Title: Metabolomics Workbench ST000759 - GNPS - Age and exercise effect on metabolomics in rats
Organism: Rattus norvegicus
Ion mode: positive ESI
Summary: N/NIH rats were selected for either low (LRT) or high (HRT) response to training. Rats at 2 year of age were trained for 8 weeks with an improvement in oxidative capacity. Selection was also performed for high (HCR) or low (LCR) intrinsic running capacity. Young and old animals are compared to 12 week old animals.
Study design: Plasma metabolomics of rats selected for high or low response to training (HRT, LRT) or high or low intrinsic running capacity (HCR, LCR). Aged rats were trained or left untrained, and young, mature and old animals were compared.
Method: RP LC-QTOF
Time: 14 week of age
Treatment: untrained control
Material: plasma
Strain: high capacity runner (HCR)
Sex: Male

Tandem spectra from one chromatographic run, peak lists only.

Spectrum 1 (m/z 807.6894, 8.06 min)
807.6876 | 100% / 805.0992 | 1%
790.6372 | 1% / 748.6161 | 23%
748.5319 | 1% / 748.4920 | 1%
666.5875 | 1% / 643.5055 | 1%
624.6268 | 7% / 618.6133 | 1%
600.6133 | 1% / 594.6083 | 1%
184.0740 | 3%

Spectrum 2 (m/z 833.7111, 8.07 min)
833.7032 | 100% / 823.6497 | 1%
775.6412 | 1% / 774.6013 | 3%
774.5077 | 12% / 773.5009 | 1%
671.6632 | 3% / 670.6552 | 1%
669.6528 | 1% / 653.6599 | 1%
652.6645 | 1% / 650.5135 | 6%
649.5235 | 1% / 184.0724 | 16%

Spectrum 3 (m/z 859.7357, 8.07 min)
859.7254 | 31% / 801.6799 | 100%
184.0719 | 16%

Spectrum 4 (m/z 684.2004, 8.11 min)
684.2003 | 100% / 475.0022 | 1%
445.1212 | 1% / 429.0891 | 23%
400.9842 | 2% / 355.0706 | 10%
341.0172 | 15% / 324.9892 | 1%
295.1031 | 1% / 281.0493 | 2%
267.0009 | 2% / 221.0849 | 4%
207.0318 | 2% / 147.0645 | 1%

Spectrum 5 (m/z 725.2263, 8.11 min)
725.2330 | 100% / 707.4305 | 5%
666.4749 | 39% / 665.4520 | 19%
643.5402 | 12% / 643.5204 | 23%
634.2225 | 6% / 542.4918 | 10%
413.2644 | 36% / 357.2150 | 12%
357.2030 | 14% / 335.1254 | 61%
88.1099 | 5% / 59.0624 | 9%

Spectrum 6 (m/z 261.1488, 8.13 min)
242.9684 | 37% / 201.0976 | 17%
201.0601 | 17% / 201.0346 | 28%
201.0085 | 67% / 159.9980 | 10%
159.0339 | 50% / 158.9923 | 10%
141.0376 | 28% / 140.9660 | 19%
99.9944 | 8% / 99.9814 | 26%
98.9752 | 100% / 88.1121 | 37%

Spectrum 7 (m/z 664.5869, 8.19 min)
664.5829 | 100% / 647.5560 | 12%
647.5228 | 4% / 646.5674 | 3%
629.5465 | 85% / 608.3968 | 9%
552.3298 | 8% / 551.3317 | 2%
496.2659 | 4% / 367.3186 | 7%
365.3037 | 7% / 339.2907 | 16%
337.2682 | 5% / 88.1134 | 3%

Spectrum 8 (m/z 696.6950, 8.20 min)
696.6970 | 100% / 679.6311 | 1%
679.5325 | 2% / 678.6571 | 4%
581.5362 | 21% / 581.4951 | 3%
579.5368 | 6% / 311.2937 | 5%
309.2780 | 3% / 282.2791 | 1%
124.1163 | 1% / 100.1143 | 1%
88.1129 | 19% / 59.0636 | 2%

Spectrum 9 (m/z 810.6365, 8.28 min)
808.0314 | 3% / 751.5256 | 4%
669.6159 | 100% / 184.0729 | 71%

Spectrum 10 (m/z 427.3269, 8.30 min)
427.3279 | 100% / 418.3223 | 22%
410.4135 | 2% / 376.4005 | 2%
264.2663 | 10% / 222.0195 | 8%
203.1212 | 1% / 185.1176 | 4%
184.0713 | 2% / 162.9453 | 12%
139.1093 | 2% / 136.9321 | 1%
88.1160 | 1% / 86.0966 | 1%

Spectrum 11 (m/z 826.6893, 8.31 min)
816.7036 | 3% / 815.6996 | 100%
778.6130 | 28% / 767.5994 | 3%
767.5128 | 2% / 654.6142 | 17%
436.3371 | 3% / 184.0735 | 26%

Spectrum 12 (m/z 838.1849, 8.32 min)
838.1796 | 30% / 779.6098 | 29%
778.6076 | 100% / 655.6181 | 11%
654.6138 | 66%

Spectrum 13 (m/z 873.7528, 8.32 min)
873.7509 | 20% / 815.6973 | 100%
786.5961 | 5% / 184.0720 | 16%

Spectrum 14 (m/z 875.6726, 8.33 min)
875.6680 | 100% / 845.6594 | 17%
837.6805 | 23% / 817.6993 | 94%
817.6380 | 3% / 816.7015 | 10%
816.6129 | 3% / 816.5866 | 4%
816.1288 | 3% / 788.6469 | 3%
788.6176 | 7% / 778.6207 | 7%
185.0757 | 3% / 184.0728 | 10%

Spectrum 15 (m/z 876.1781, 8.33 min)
876.1732 | 100% / 846.1674 | 43%
845.6692 | 6% / 845.1724 | 4%
838.6824 | 20% / 838.6525 | 4%
837.6807 | 30% / 817.7072 | 17%
816.6219 | 12% / 794.5735 | 4%
779.6053 | 9% / 778.5995 | 10%
655.6182 | 5% / 184.0730 | 3%

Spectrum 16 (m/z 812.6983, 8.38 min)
794.6837 | 100% / 753.5361 | 6%
752.6054 | 3% / 671.6257 | 22%
670.6238 | 3% / 650.6438 | 6%
632.6324 | 40% / 629.5422 | 3%
616.6343 | 2% / 614.6213 | 11%
264.2686 | 19% / 185.0758 | 4%
184.0728 | 34%

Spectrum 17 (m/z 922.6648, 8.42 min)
922.6586 | 100% / 837.6793 | 71%
778.6060 | 14% / 654.6147 | 5%

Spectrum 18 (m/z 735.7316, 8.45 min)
735.7319 | 100% / 648.6271 | 7%
630.6150 | 18% / 612.6050 | 1%
264.2669 | 2% / 184.0716 | 1%
88.1135 | 26%

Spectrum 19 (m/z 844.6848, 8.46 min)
844.6783 | 100% / 837.6813 | 10%
827.6658 | 11% / 792.6212 | 1%
786.5992 | 3% / 778.6069 | 1%
645.4649 | 2% / 589.3947 | 1%
463.2588 | 1% / 407.1965 | 2%
351.1333 | 3% / 243.0781 | 2%
219.1736 | 1% / 184.0731 | 11%

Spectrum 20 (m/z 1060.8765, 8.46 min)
1060.8776 | 39% / 670.6091 | 100%
413.2672 | 5%

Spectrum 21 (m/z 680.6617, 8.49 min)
680.6647 | 42% / 663.4528 | 100%
607.3896 | 23% / 551.3207 | 17%
495.2662 | 15% / 439.2050 | 4%
369.3478 | 2% / 59.0619 | 3%

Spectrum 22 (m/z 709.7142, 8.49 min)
709.7166 | 100% / 674.5497 | 4%
674.5259 | 3% / 664.4601 | 16%
632.5673 | 7% / 622.6069 | 3%
604.6166 | 8% / 604.5938 | 5%
552.3237 | 5% / 264.2681 | 1%
101.1096 | 2% / 88.1135 | 26%
59.0650 | 1% / 59.0610 | 2%

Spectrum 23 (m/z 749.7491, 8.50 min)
749.7464 | 100% / 650.6337 | 8%
636.4960 | 3% / 632.6470 | 14%
632.6215 | 17% / 631.6114 | 15%
630.6238 | 20% / 630.5624 | 5%
614.6083 | 5% / 370.3613 | 9%
369.3529 | 4% / 264.2652 | 6%
102.1285 | 30% / 100.1135 | 5%

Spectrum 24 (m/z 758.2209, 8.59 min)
758.2200 | 100% / 503.1068 | 13%
429.0880 | 9% / 415.0341 | 6%
355.0679 | 6% / 341.0176 | 8%
326.9655 | 1% / 295.1033 | 1%
281.0506 | 17% / 266.9982 | 1%
221.0837 | 3% / 207.0314 | 1%
184.0726 | 1% / 147.0650 | 2%

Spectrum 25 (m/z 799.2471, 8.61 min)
799.2436 | 100% / 781.5508 | 1%
766.4977 | 1% / 525.3790 | 1%
409.3065 | 1% / 392.2876 | 13%
391.2802 | 12% / 279.1573 | 1%
261.1563 | 1% / 184.0741 | 3%
167.0341 | 1% / 150.0263 | 1%
149.0226 | 4% / 59.0626 | 7%

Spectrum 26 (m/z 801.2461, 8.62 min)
801.2453 | 100% / 799.1285 | 2%
784.5071 | 4% / 778.5868 | 2%
764.5433 | 1% / 749.1143 | 1%
716.6495 | 3% / 658.6315 | 2%
658.6069 | 5% / 219.1738 | 22%
184.0729 | 41% / 132.1375 | 1%
59.0636 | 5%

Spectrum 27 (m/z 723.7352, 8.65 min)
723.7324 | 100% / 706.5869 | 1%
688.5746 | 1% / 663.4586 | 1%
636.6282 | 7% / 618.6179 | 19%
600.6110 | 1% / 370.3541 | 7%
369.3521 | 6% / 264.2683 | 3%
88.1134 | 32%

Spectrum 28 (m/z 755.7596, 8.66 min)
755.7592 | 100% / 738.5550 | 3%
695.5797 | 2% / 668.6508 | 16%
650.6328 | 3% / 642.6436 | 2%
611.8786 | 2% / 580.5471 | 2%
580.5234 | 2% / 482.3936 | 3%
481.3819 | 2% / 454.3611 | 3%
453.3602 | 2% / 88.1129 | 18%

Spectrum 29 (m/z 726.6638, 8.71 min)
726.6540 | 100% / 709.5865 | 3%
668.6412 | 1% / 667.4838 | 1%
666.8941 | 1% / 453.3564 | 1%
371.3650 | 2% / 371.3490 | 4%
370.3510 | 4% / 369.3565 | 2%
358.2046 | 3% / 357.2090 | 2%
335.1284 | 1% / 88.1123 | 22%

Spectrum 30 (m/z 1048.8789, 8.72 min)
1048.8682 | 88% / 1031.6351 | 2%
989.0597 | 3% / 988.7912 | 5%
961.6275 | 2% / 953.6432 | 2%
944.6357 | 3% / 935.5436 | 8%
658.6078 | 100% / 413.2784 | 6%
413.2626 | 7%
